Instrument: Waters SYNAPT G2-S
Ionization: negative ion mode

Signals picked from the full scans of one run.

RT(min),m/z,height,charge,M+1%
9.13,396.890,6.8e2,-,-
9.27,421.226,2.1e2,-,-
9.33,365.231,1.4e3,-,-
9.33,328.903,6.8e2,-,-
9.33,766.769,4.0e2,-,-
9.33,154.948,3.5e2,-,-
9.33,394.890,3.3e2,-,-
9.33,398.886,3.1e2,-,-
9.41,172.991,7.4e2,-,-
9.41,429.283,7.2e2,-,-
9.41,326.902,4.5e2,-,-
9.41,630.801,3.6e2,-,-
9.41,614.823,3.4e2,-,-
9.41,772.719,3.3e2,-,-
9.41,842.697,3.1e2,-,-
9.41,491.359,2.5e2,-,-
9.41,266.852,2.4e2,-,-
9.41,490.803,2.3e2,-,-
9.46,118.927,1.4e3,-,-
9.46,410.860,1.0e3,-,-
9.46,478.847,8.2e2,-,-
9.46,407.186,6.3e2,-,-
9.46,309.152,5.7e2,-,-
9.46,442.894,5.1e2,-,-
9.46,217.853,4.9e2,-,-
9.46,195.906,4.4e2,-,-
9.46,183.011,3.8e2,-,-
9.46,814.694,3.7e2,-,-
9.46,400.830,3.5e2,-,-
9.46,384.770,3.5e2,-,-
9.46,187.941,2.7e2,-,-
9.46,296.891,2.7e2,-,-
9.46,468.724,2.6e2,-,-
9.46,101.924,2.6e2,-,-
9.46,113.989,2.0e2,-,-
9.46,680.796,1.9e2,-,-
9.55,206.898,1.4e3,-,-
9.55,604.869,1.3e3,-,-
9.55,102.957,1.2e3,-,-
9.55,199.851,1.1e3,-,-
9.55,264.856,5.7e2,-,-
9.55,698.782,5.2e2,-,-
9.55,378.753,5.0e2,-,-
9.55,368.796,4.8e2,-,-
9.55,176.895,4.5e2,-,-
9.55,834.761,4.4e2,-,-
9.55,656.885,4.2e2,-,-
9.55,390.879,4.0e2,-,-
9.55,272.820,3.7e2,-,-
9.55,353.200,3.4e2,-,-
9.55,700.785,3.3e2,-,-
9.55,626.783,3.1e2,-,-
9.55,756.738,2.9e2,-,-
9.55,536.719,2.8e2,-,-
9.55,312.172,2.5e2,-,-
9.55,334.843,2.4e2,-,-
9.55,648.769,2.4e2,-,-
9.55,740.681,2.3e2,-,-
9.55,172.957,2.3e2,-,-
9.55,294.830,2.2e2,-,-
9.60,178.051,6.2e2,-,-
9.60,400.735,3.4e2,-,-
9.60,378.274,3.3e2,-,-
9.60,416.805,3.2e2,-,-
9.60,682.807,2.4e2,-,-
9.60,688.755,2.3e2,-,-
9.60,258.915,2.2e2,-,-
9.60,207.897,2.0e2,-,-
9.66,377.272,7.7e2,-,-
9.66,238.815,6.5e2,-,-
9.66,348.817,3.3e2,-,-
9.66,443.303,3.1e2,-,-
9.66,834.750,3.1e2,-,-
9.66,411.861,2.4e2,-,-
9.74,426.834,9.1e2,-,-
9.74,562.808,6.5e2,-,-
9.74,284.841,6.4e2,-,-
9.74,714.753,6.3e2,-,-
9.74,332.844,5.8e2,-,-
9.74,338.761,5.7e2,-,-
9.74,142.928,5.7e2,-,-
9.74,100.925,5.0e2,-,-
9.74,257.846,4.0e2,-,-
9.74,520.745,3.5e2,-,-
9.74,316.783,3.3e2,-,-
9.74,138.019,3.0e2,-,-
9.74,568.750,2.7e2,-,-
9.74,346.816,2.6e2,-,-
9.74,788.684,2.2e2,-,-
9.74,516.735,1.9e2,-,-
9.80,432.194,1.1e3,-,-
9.80,782.740,7.7e2,-,-
9.80,636.821,7.5e2,-,-
9.80,546.834,7.0e2,-,-
9.80,300.811,7.0e2,-,-
9.80,730.731,6.3e2,-,-
9.80,341.143,6.3e2,-,-
9.80,630.794,6.2e2,-,-
9.80,798.716,5.6e2,-,-
9.80,184.916,5.5e2,-,-
9.80,236.841,4.5e2,-,-
9.80,484.792,3.6e2,-,-
9.80,542.824,3.6e2,-,-
9.80,138.911,2.8e2,-,-
9.80,432.776,2.8e2,-,-
9.80,132.900,2.7e2,-,-
9.80,724.868,2.5e2,-,-
9.80,704.726,2.5e2,-,-
9.80,552.776,2.5e2,-,-
9.80,379.269,1.5e2,-,-
9.88,358.846,1.1e3,1,22
9.88,494.820,1.0e3,1,18
9.88,442.804,9.4e2,-,-
9.88,184.864,5.7e2,-,-
9.88,594.751,5.6e2,-,-
9.88,788.759,5.5e2,-,-
9.88,526.760,5.2e2,-,-
9.88,646.770,5.1e2,-,-
9.88,740.842,4.9e2,-,-
9.88,458.772,4.3e2,-,-
9.88,223.841,4.3e2,-,-
9.88,375.811,4.2e2,-,-
9.88,296.794,3.6e2,-,-
9.88,452.761,3.2e2,-,-
9.88,406.750,3.2e2,-,-
9.88,174.887,2.7e2,-,-
9.88,512.878,2.2e2,-,-
9.88,468.732,2.2e2,-,-
9.88,830.741,2.2e2,-,-
9.88,422.818,2.0e2,-,-
9.94,239.836,9.7e2,-,-
9.94,374.811,9.4e2,-,-
9.94,824.810,5.1e2,-,-
9.94,390.785,5.1e2,-,-
9.94,240.835,4.1e2,-,-
9.94,746.702,3.7e2,-,-
9.94,736.750,3.2e2,-,-
9.94,542.732,3.1e2,-,-
9.94,209.079,2.7e2,-,-
9.94,129.929,2.5e2,-,-
9.94,840.704,2.4e2,-,-
9.94,710.740,2.2e2,-,-
9.94,762.670,2.0e2,-,-
10.02,312.836,1.4e3,1,29
10.02,101.934,1.3e3,-,-
10.02,201.859,9.4e2,-,-
10.02,290.859,7.5e2,-,-
10.02,510.792,6.6e2,-,-
10.02,578.780,5.9e2,-,-
10.02,307.823,5.8e2,-,-
10.02,377.275,5.8e2,-,-
10.02,254.810,5.0e2,-,-
10.02,406.849,4.0e2,-,-
10.02,626.787,3.9e2,-,-
10.02,746.692,3.6e2,-,-
10.02,220.846,3.2e2,-,-
10.02,254.907,2.6e2,-,-
10.02,285.842,2.4e2,-,-
10.02,350.897,1.4e2,-,-
10.08,128.929,1.4e3,-,-
10.08,442.798,6.5e2,-,-
10.08,307.158,3.8e2,-,-
10.08,239.068,3.2e2,-,-
10.08,832.660,2.7e2,-,-
10.08,500.766,1.7e2,-,-
10.14,312.172,2.1e2,-,-
10.21,433.189,7.9e2,-,-
10.21,720.768,7.3e2,-,-
10.21,202.858,4.0e2,-,-
10.21,474.831,3.9e2,-,-
10.21,662.738,3.8e2,-,-
10.21,308.198,2.9e2,-,-
10.21,266.880,2.6e2,-,-
10.21,118.933,2.1e2,-,-
10.27,348.886,1.3e3,-,-
10.27,212.911,1.1e3,-,-
10.27,198.865,6.6e2,-,-
10.27,141.924,6.4e2,-,-
10.27,213.015,4.3e2,-,-
10.27,329.810,2.9e2,-,-
10.27,303.200,2.6e2,-,-
10.27,820.692,2.2e2,-,-
10.27,724.874,2.2e2,-,-
10.27,642.756,2.0e2,-,-
10.35,145.924,1.1e3,-,-
10.35,328.810,6.6e2,-,-
10.35,584.797,6.2e2,-,-
10.35,236.961,5.8e2,-,-
10.35,668.755,4.3e2,-,-
10.35,160.935,2.9e2,-,-
10.35,644.761,1.9e2,-,-
10.41,102.932,4.6e2,-,-
10.41,322.796,3.8e2,-,-
10.41,646.855,2.4e2,-,-
10.41,149.995,2.1e2,-,-
10.41,516.822,1.8e2,-,-
10.41,165.979,1.7e2,-,-
10.49,416.872,8.6e2,-,-
10.49,568.839,5.0e2,-,-
10.49,366.143,3.7e2,-,-
